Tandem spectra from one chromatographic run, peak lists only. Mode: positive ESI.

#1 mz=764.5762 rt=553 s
<peaks>
1) 102.1265 | 6
2) 184.0716 | 3
3) 343.2596 | 3
4) 579.5367 | 7
5) 679.6024 | 3
6) 681.6233 | 5
7) 682.6279 | 38
8) 702.6065 | 8
9) 702.6373 | 2
10) 764.5822 | 100
</peaks>

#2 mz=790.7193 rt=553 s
<peaks>
1) 184.0723 | 5
2) 605.5493 | 100
3) 790.7111 | 43
</peaks>

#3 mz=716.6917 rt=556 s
<peaks>
1) 59.0632 | 15
2) 326.3796 | 1
3) 601.5315 | 1
4) 639.6226 | 1
5) 699.5924 | 4
6) 714.4119 | 1
7) 716.6938 | 100
</peaks>

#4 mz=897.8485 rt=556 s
<peaks>
1) 207.9991 | 4
2) 690.6479 | 3
3) 712.6370 | 2
4) 750.6956 | 2
5) 792.7346 | 80
6) 810.6026 | 2
7) 838.6310 | 2
8) 838.6603 | 2
9) 897.8452 | 100
</peaks>

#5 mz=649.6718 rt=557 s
<peaks>
1) 102.1276 | 24
2) 352.3602 | 16
3) 364.3574 | 22
4) 366.3767 | 27
5) 548.5770 | 100
6) 562.5784 | 27
7) 562.6017 | 24
8) 590.6069 | 13
9) 591.6097 | 21
10) 631.6704 | 17
</peaks>

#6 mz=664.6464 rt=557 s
<peaks>
1) 440.2039 | 3
2) 495.2629 | 5
3) 496.2688 | 10
4) 551.3287 | 3
5) 552.3293 | 10
6) 606.6505 | 2
7) 607.3914 | 2
8) 608.3958 | 16
9) 646.6426 | 2
10) 664.6493 | 100
</peaks>

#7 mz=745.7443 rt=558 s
<peaks>
1) 354.4085 | 8
2) 355.4121 | 8
3) 466.5354 | 48
4) 467.5391 | 100
5) 604.5375 | 6
6) 630.5723 | 2
7) 658.6562 | 6
</peaks>

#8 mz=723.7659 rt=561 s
<peaks>
1) 339.2910 | 10
2) 423.3853 | 11
3) 424.3914 | 14
4) 426.4021 | 9
5) 495.2662 | 14
6) 551.3320 | 15
7) 607.3918 | 28
8) 663.4557 | 100
9) 688.6335 | 79
10) 723.7663 | 48
</peaks>

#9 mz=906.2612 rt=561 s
<peaks>
1) 221.0852 | 3
2) 281.0527 | 3
3) 341.0188 | 5
4) 355.0706 | 12
5) 429.0898 | 16
6) 562.5684 | 6
7) 580.5784 | 3
8) 818.8093 | 23
9) 819.8123 | 2
10) 906.2592 | 100
</peaks>

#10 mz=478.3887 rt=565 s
<peaks>
1) 88.1134 | 100
2) 478.3893 | 79
</peaks>

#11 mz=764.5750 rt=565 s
<peaks>
1) 102.1278 | 11
2) 184.0742 | 1
3) 185.0776 | 1
4) 579.5291 | 4
5) 579.5618 | 1
6) 623.5007 | 1
7) 663.4589 | 4
8) 723.4025 | 2
9) 762.1398 | 1
10) 764.5755 | 100
</peaks>

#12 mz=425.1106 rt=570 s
<peaks>
1) 170.1739 | 6
2) 282.3179 | 8
3) 300.3244 | 100
4) 301.3302 | 94
5) 338.3587 | 7
6) 338.3814 | 17
7) 343.1161 | 7
8) 364.9354 | 7
9) 366.9726 | 9
10) 379.1335 | 9
</peaks>

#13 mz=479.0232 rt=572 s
<peaks>
1) 88.0855 | 4
2) 88.1136 | 100
3) 89.0771 | 3
4) 89.1172 | 17
5) 254.2772 | 5
6) 284.3362 | 4
7) 418.8785 | 2
</peaks>

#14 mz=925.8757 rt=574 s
<peaks>
1) 764.7060 | 4
2) 820.7665 | 65
3) 925.8824 | 100
</peaks>

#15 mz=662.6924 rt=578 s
<peaks>
1) 71.0618 | 5
2) 383.4384 | 5
3) 384.4459 | 6
4) 495.2730 | 2
5) 551.3267 | 2
6) 592.6378 | 21
7) 604.6409 | 2
8) 606.5953 | 2
9) 644.6638 | 9
10) 662.6974 | 100
</peaks>

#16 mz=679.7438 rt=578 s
<peaks>
1) 88.1136 | 12
2) 592.6376 | 100
3) 679.7429 | 21
</peaks>

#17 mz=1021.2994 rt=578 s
<peaks>
1) 59.0631 | 3
2) 239.2354 | 2
3) 264.2682 | 4
4) 401.2862 | 2
5) 576.5679 | 4
6) 594.6498 | 2
7) 602.5881 | 4
8) 1002.8621 | 13
9) 1003.8701 | 19
10) 1021.3053 | 100
</peaks>

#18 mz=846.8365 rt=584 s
<peaks>
1) 184.0738 | 6
2) 455.5050 | 3
3) 562.5698 | 4
4) 590.5986 | 11
5) 608.6078 | 6
6) 661.6143 | 100
7) 788.6105 | 2
8) 828.8329 | 7
9) 846.8287 | 78
</peaks>

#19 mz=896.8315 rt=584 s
<peaks>
1) 207.9973 | 11
2) 467.3749 | 8
3) 506.5638 | 100
4) 509.3834 | 4
5) 689.6429 | 10
6) 711.6243 | 7
7) 809.6114 | 6
8) 820.7664 | 9
9) 837.6340 | 5
10) 896.8260 | 29
</peaks>

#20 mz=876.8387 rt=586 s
<peaks>
1) 494.5657 | 5
2) 689.6306 | 3
3) 689.6611 | 6
4) 690.6448 | 17
5) 691.6490 | 100
6) 704.5355 | 4
7) 718.5781 | 3
8) 775.7389 | 2
9) 816.6536 | 3
10) 830.7028 | 4
</peaks>

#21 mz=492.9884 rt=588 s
<peaks>
1) 88.1182 | 2
2) 102.1288 | 100
3) 103.1326 | 21
4) 121.1067 | 2
5) 149.0257 | 5
6) 242.2810 | 3
7) 282.3270 | 5
8) 355.2603 | 4
9) 432.8432 | 4
</peaks>

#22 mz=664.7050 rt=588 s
<peaks>
1) 59.0633 | 5
2) 284.2953 | 7
3) 495.2702 | 4
4) 496.2689 | 9
5) 552.3333 | 10
6) 606.6557 | 68
7) 608.3962 | 13
8) 629.6517 | 4
9) 647.6642 | 5
10) 664.7097 | 100
</peaks>

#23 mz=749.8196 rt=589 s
<peaks>
1) 88.1147 | 4
2) 467.4065 | 3
3) 494.5713 | 4
4) 630.5323 | 2
5) 634.5927 | 5
6) 648.7099 | 8
7) 662.7191 | 100
8) 691.7431 | 3
9) 714.7101 | 2
10) 732.7904 | 2
</peaks>

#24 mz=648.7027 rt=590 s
<peaks>
1) 264.2687 | 7
2) 282.2790 | 1
3) 312.3240 | 1
4) 588.6132 | 1
5) 590.6229 | 2
6) 592.6048 | 2
7) 612.6008 | 1
8) 630.6168 | 17
9) 631.6290 | 2
10) 648.6980 | 100
</peaks>

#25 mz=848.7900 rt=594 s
<peaks>
1) 282.2780 | 2
2) 563.5524 | 2
3) 564.5537 | 7
4) 575.4967 | 2
5) 576.4948 | 3
6) 577.4979 | 2
7) 591.5823 | 6
8) 592.5838 | 15
9) 663.6213 | 2
10) 848.8004 | 100
</peaks>

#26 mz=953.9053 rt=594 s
<peaks>
1) 792.7390 | 7
2) 795.6163 | 2
3) 797.6213 | 2
4) 797.6563 | 1
5) 808.6415 | 1
6) 811.6230 | 1
7) 848.7989 | 52
8) 853.6552 | 3
9) 907.7429 | 5
10) 953.9119 | 100
</peaks>

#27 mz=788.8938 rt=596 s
<peaks>
1) 184.0731 | 6
2) 508.5825 | 33
3) 509.5846 | 89
4) 510.5886 | 100
5) 603.5328 | 2
6) 788.8967 | 39
</peaks>

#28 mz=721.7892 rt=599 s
<peaks>
1) 102.1285 | 22
2) 214.1522 | 8
3) 508.5868 | 47
4) 509.5823 | 26
5) 580.5367 | 10
6) 605.5497 | 3
7) 606.5573 | 28
8) 620.6748 | 100
9) 634.6863 | 21
10) 704.7323 | 7
</peaks>

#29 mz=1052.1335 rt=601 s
<peaks>
1) 508.5820 | 96
2) 1033.9203 | 10
3) 1052.1344 | 100
</peaks>

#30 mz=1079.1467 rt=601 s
<peaks>
1) 508.5803 | 100
2) 509.5829 | 4
3) 535.6038 | 2
4) 631.6201 | 2
5) 632.6274 | 3
6) 651.6420 | 2
7) 1060.9369 | 35
8) 1079.1440 | 74
</peaks>

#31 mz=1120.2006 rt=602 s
<peaks>
1) 508.5818 | 100
2) 509.5965 | 2
3) 1101.9591 | 6
4) 1114.9279 | 8
5) 1120.2079 | 13
</peaks>

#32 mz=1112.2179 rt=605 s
<peaks>
1) 508.5785 | 100
2) 534.5920 | 14
3) 534.6244 | 5
4) 631.6166 | 4
5) 650.6425 | 4
6) 1052.9331 | 5
7) 1076.9261 | 38
8) 1094.9449 | 41
9) 1095.9869 | 5
10) 1112.2076 | 38
</peaks>

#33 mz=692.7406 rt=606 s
<peaks>
1) 284.2931 | 3
2) 301.1395 | 3
3) 312.3274 | 2
4) 340.3575 | 2
5) 413.2678 | 7
6) 414.2691 | 10
7) 577.5217 | 22
8) 634.6863 | 49
9) 675.7039 | 2
10) 692.7375 | 100
</peaks>

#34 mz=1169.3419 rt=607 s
<peaks>
1) 59.0627 | 2
2) 508.5665 | 1
3) 509.5752 | 3
4) 521.5885 | 2
5) 522.5986 | 3
6) 534.6024 | 23
7) 535.6022 | 18
8) 901.7443 | 3
9) 901.7840 | 1
10) 1169.3285 | 100
</peaks>

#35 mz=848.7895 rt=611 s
<peaks>
1) 548.4757 | 32
2) 549.4831 | 47
3) 550.4922 | 51
4) 551.4945 | 57
5) 573.4882 | 19
6) 574.4913 | 69
7) 575.4957 | 100
8) 576.5073 | 80
9) 577.5096 | 94
10) 831.7362 | 25
</peaks>

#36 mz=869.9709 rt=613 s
<peaks>
1) 522.6031 | 100
2) 534.5978 | 27
3) 549.4843 | 16
4) 573.4601 | 39
5) 591.6340 | 28
6) 591.6718 | 28
7) 662.6119 | 12
8) 684.5942 | 24
9) 685.6249 | 46
10) 852.7584 | 34
</peaks>

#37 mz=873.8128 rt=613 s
<peaks>
1) 573.4874 | 50
2) 574.4907 | 84
3) 575.5028 | 65
4) 576.5050 | 100
5) 578.5220 | 35
6) 599.5028 | 41
7) 600.5068 | 79
8) 601.5186 | 36
9) 602.5215 | 72
10) 856.7471 | 70
</peaks>

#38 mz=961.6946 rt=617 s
<peaks>
1) 827.6950 | 3
2) 827.7328 | 2
3) 879.7226 | 4
4) 879.7562 | 2
5) 903.7405 | 53
6) 926.7953 | 11
7) 926.8322 | 2
8) 944.7759 | 5
9) 944.8301 | 2
10) 961.7032 | 100
</peaks>

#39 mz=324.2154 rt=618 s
<peaks>
1) 88.1186 | 13
2) 149.0259 | 100
3) 205.0879 | 48
4) 223.1167 | 31
5) 265.1314 | 23
6) 279.1563 | 70
7) 279.1873 | 23
8) 282.1584 | 18
9) 282.1968 | 53
10) 307.1723 | 43
</peaks>

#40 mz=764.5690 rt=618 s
<peaks>
1) 102.1294 | 13
2) 536.6040 | 5
3) 536.6279 | 5
4) 579.5431 | 7
5) 662.7257 | 5
6) 663.4610 | 5
7) 663.7232 | 34
8) 677.7344 | 12
9) 746.7661 | 5
10) 764.5754 | 100
</peaks>

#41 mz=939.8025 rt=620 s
<peaks>
1) 59.0623 | 3
2) 853.7194 | 3
3) 854.7240 | 100
4) 857.7492 | 2
5) 879.7609 | 8
6) 881.7441 | 11
7) 903.7264 | 2
8) 904.8639 | 4
9) 939.8062 | 100
</peaks>

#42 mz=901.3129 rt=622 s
<peaks>
1) 265.2514 | 2
2) 339.2899 | 2
3) 601.5179 | 100
4) 602.5220 | 76
5) 603.5344 | 45
6) 604.5369 | 34
7) 613.8936 | 5
8) 629.5383 | 2
9) 883.7700 | 5
10) 884.7809 | 12
</peaks>

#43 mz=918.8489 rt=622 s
<peaks>
1) 88.1129 | 3
2) 536.6110 | 2
3) 612.8848 | 8
4) 613.8907 | 100
5) 614.8954 | 55
6) 615.8929 | 4
7) 918.8430 | 20
</peaks>

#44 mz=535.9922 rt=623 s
<peaks>
1) 57.0717 | 5
2) 256.3002 | 4
3) 282.3148 | 7
4) 284.3307 | 100
5) 312.3622 | 4
</peaks>

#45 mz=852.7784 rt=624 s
<peaks>
1) 536.6192 | 6
2) 551.4860 | 5
3) 552.5064 | 9
4) 554.5087 | 4
5) 577.5075 | 8
6) 578.5122 | 16
7) 579.5227 | 14
8) 580.5308 | 7
9) 801.6175 | 5
10) 852.7823 | 100
</peaks>

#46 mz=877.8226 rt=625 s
<peaks>
1) 576.5061 | 57
2) 577.5099 | 100
3) 578.5142 | 98
4) 579.5245 | 54
5) 580.5271 | 42
6) 602.5211 | 34
7) 603.5236 | 68
8) 604.5300 | 69
9) 605.5408 | 30
10) 860.7631 | 27
</peaks>

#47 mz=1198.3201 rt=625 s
<peaks>
1) 536.6122 | 100
2) 537.6194 | 5
3) 920.2943 | 9
4) 1198.3209 | 32
</peaks>

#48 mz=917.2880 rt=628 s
<peaks>
1) 611.8807 | 17
2) 612.8857 | 100
3) 613.8927 | 74
4) 614.8968 | 11
5) 914.4139 | 2
</peaks>

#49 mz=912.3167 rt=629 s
<peaks>
1) 607.8552 | 19
2) 608.8625 | 24
3) 609.8645 | 19
4) 610.8760 | 13
5) 611.8800 | 10
6) 612.8837 | 7
7) 613.8876 | 3
8) 854.7378 | 2
9) 906.7575 | 2
10) 912.3123 | 100
</peaks>

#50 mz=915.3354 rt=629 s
<peaks>
1) 609.8669 | 3
2) 610.8728 | 37
3) 611.8789 | 38
4) 612.8860 | 24
5) 613.8899 | 10
6) 614.8972 | 1
7) 915.3342 | 100
</peaks>

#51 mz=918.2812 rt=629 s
<peaks>
1) 612.8851 | 15
2) 613.8918 | 100
3) 614.8983 | 15
</peaks>

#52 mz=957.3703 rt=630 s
<peaks>
1) 59.0626 | 4
2) 627.5381 | 1
3) 628.5267 | 2
4) 675.5222 | 2
5) 957.3633 | 100
</peaks>

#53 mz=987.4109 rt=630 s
<peaks>
1) 88.1124 | 42
2) 328.3578 | 6
3) 613.9241 | 7
4) 829.7144 | 8
5) 856.7425 | 7
6) 905.7524 | 100
7) 927.6915 | 10
8) 929.7368 | 18
9) 929.7684 | 9
10) 929.7914 | 12
</peaks>

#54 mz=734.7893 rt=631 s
<peaks>
1) 59.0636 | 2
2) 184.0726 | 15
3) 340.3579 | 4
4) 536.6117 | 9
5) 538.6234 | 1
6) 609.2661 | 2
7) 676.7321 | 40
8) 688.7670 | 5
9) 717.7390 | 6
10) 734.7809 | 100
</peaks>

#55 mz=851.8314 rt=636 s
<peaks>
1) 549.4887 | 5
2) 550.4931 | 9
3) 551.5052 | 27
4) 552.5087 | 48
5) 577.5207 | 57
6) 578.5234 | 100
7) 579.5347 | 4
8) 580.5381 | 7
9) 606.5541 | 3
10) 834.7670 | 2
</peaks>

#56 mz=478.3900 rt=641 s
<peaks>
1) 88.1132 | 100
2) 478.3902 | 69
</peaks>

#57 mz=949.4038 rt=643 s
<peaks>
1) 564.6466 | 2
2) 604.5291 | 2
3) 612.8882 | 11
4) 613.8867 | 6
5) 613.9103 | 3
6) 644.9398 | 36
7) 645.9457 | 11
8) 646.9373 | 2
9) 881.7631 | 4
10) 949.4033 | 100
</peaks>

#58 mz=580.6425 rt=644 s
<peaks>
1) 282.3180 | 3
2) 284.3312 | 3
3) 300.3290 | 5
4) 301.1412 | 26
5) 301.1759 | 1
6) 302.1442 | 23
7) 384.4099 | 1
8) 426.4687 | 1
9) 563.5800 | 1
10) 580.6451 | 100
</peaks>

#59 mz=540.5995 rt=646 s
<peaks>
1) 283.3214 | 2
2) 300.3270 | 45
3) 301.3295 | 100
4) 302.3341 | 64
5) 540.5974 | 95
</peaks>

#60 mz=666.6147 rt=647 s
<peaks>
1) 369.3515 | 43
2) 551.5020 | 5
3) 563.8444 | 3
4) 564.6406 | 16
5) 565.6474 | 100
6) 608.6676 | 6
7) 610.6671 | 4
8) 630.6310 | 5
9) 648.6639 | 3
10) 666.6224 | 14
</peaks>

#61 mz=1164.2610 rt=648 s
<peaks>
1) 564.6460 | 72
2) 650.6611 | 2
3) 651.6363 | 2
4) 1164.2588 | 100
</peaks>

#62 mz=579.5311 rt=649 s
<peaks>
1) 301.1421 | 100
2) 579.5352 | 26
</peaks>

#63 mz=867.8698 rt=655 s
<peaks>
1) 579.5356 | 63
2) 580.5390 | 100
</peaks>

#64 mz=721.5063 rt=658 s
<peaks>
1) 59.0634 | 2
2) 370.3551 | 2
3) 397.2862 | 2
4) 424.4691 | 2
5) 451.2231 | 2
6) 580.5448 | 4
7) 606.5480 | 13
8) 606.5815 | 3
9) 704.7149 | 2
10) 721.5038 | 100
</peaks>

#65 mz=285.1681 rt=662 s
<peaks>
1) 88.1105 | 5
2) 155.0277 | 23
3) 181.0131 | 11
4) 226.9975 | 37
5) 229.0992 | 8
6) 229.1095 | 4
7) 243.1503 | 5
8) 267.1518 | 5
9) 267.2384 | 4
10) 285.1649 | 100
</peaks>

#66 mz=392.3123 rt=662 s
<peaks>
1) 71.0873 | 3
2) 113.1318 | 2
3) 121.0296 | 2
4) 149.0229 | 100
5) 150.0262 | 52
6) 167.0329 | 12
7) 168.0364 | 6
8) 279.1597 | 4
9) 280.1646 | 7
</peaks>

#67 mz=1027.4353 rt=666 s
<peaks>
1) 616.9332 | 2
2) 633.9330 | 12
3) 634.9363 | 100
4) 635.9415 | 10
5) 760.0208 | 14
6) 761.0267 | 2
7) 1027.4321 | 87
</peaks>

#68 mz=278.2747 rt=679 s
<peaks>
1) 98.9761 | 15
2) 121.0293 | 4
3) 149.0233 | 100
4) 158.0118 | 28
5) 205.0854 | 18
6) 218.0712 | 3
</peaks>

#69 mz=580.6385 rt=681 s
<peaks>
1) 254.2853 | 4
2) 282.3167 | 4
3) 300.3273 | 3
4) 301.1419 | 41
5) 302.1452 | 44
6) 338.3812 | 4
7) 384.4198 | 26
8) 426.4671 | 44
9) 492.5529 | 7
10) 580.6416 | 100
</peaks>

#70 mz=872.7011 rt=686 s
<peaks>
1) 184.0729 | 8
2) 575.5186 | 1
3) 594.6824 | 1
4) 687.6305 | 16
5) 872.7115 | 100
</peaks>

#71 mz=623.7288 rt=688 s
<peaks>
1) 300.3263 | 100
2) 301.3296 | 83
3) 338.3770 | 4
4) 339.3817 | 4
</peaks>

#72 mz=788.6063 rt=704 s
<peaks>
1) 184.0720 | 11
2) 339.2791 | 1
3) 356.3888 | 1
4) 603.5353 | 18
5) 690.6580 | 1
6) 771.4487 | 1
7) 771.8337 | 1
8) 788.6115 | 100
</peaks>

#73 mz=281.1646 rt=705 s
<peaks>
1) 121.0280 | 4
2) 122.0309 | 3
3) 123.0335 | 3
4) 149.0228 | 59
5) 150.0267 | 78
6) 151.0285 | 100
7) 205.0871 | 4
8) 206.0895 | 8
9) 207.0915 | 17
10) 281.1650 | 22
</peaks>

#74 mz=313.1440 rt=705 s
<peaks>
1) 91.0552 | 78
2) 105.0311 | 6
3) 121.0332 | 6
4) 149.0235 | 100
5) 197.0988 | 7
6) 205.0844 | 29
7) 253.2213 | 6
8) 255.1216 | 6
9) 269.0396 | 20
10) 296.2085 | 12
</peaks>

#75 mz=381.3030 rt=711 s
<peaks>
1) 60.0836 | 3
2) 102.1288 | 100
3) 103.1317 | 41
</peaks>

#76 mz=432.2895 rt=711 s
<peaks>
1) 88.1139 | 10
2) 119.0859 | 53
3) 133.0875 | 13
4) 135.0805 | 28
5) 154.1193 | 47
6) 281.1400 | 13
7) 301.1441 | 19
8) 397.3202 | 10
9) 415.2139 | 100
10) 415.2503 | 58
</peaks>

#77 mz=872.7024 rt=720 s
<peaks>
1) 184.0737 | 7
2) 575.5014 | 1
3) 601.5086 | 1
4) 687.6239 | 18
5) 854.8678 | 1
6) 855.9053 | 1
7) 872.7145 | 100
</peaks>

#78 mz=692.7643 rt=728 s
<peaks>
1) 301.1415 | 9
2) 302.1444 | 6
3) 328.3577 | 78
4) 356.3896 | 6
5) 370.4060 | 6
6) 413.2669 | 18
7) 414.2706 | 27
8) 538.5914 | 5
9) 577.5207 | 16
10) 692.7642 | 100
</peaks>

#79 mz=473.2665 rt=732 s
<peaks>
1) 59.0627 | 15
2) 88.1116 | 4
3) 226.9949 | 3
4) 301.1421 | 4
5) 357.1472 | 5
6) 361.1914 | 6
7) 413.2675 | 32
8) 414.2654 | 3
9) 417.2571 | 3
10) 473.2680 | 100
</peaks>

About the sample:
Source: Mus musculus
This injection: time: 24 weeks of age; strain: C57BL/6; material: dorsal root ganglia; treatment: control diet
Title: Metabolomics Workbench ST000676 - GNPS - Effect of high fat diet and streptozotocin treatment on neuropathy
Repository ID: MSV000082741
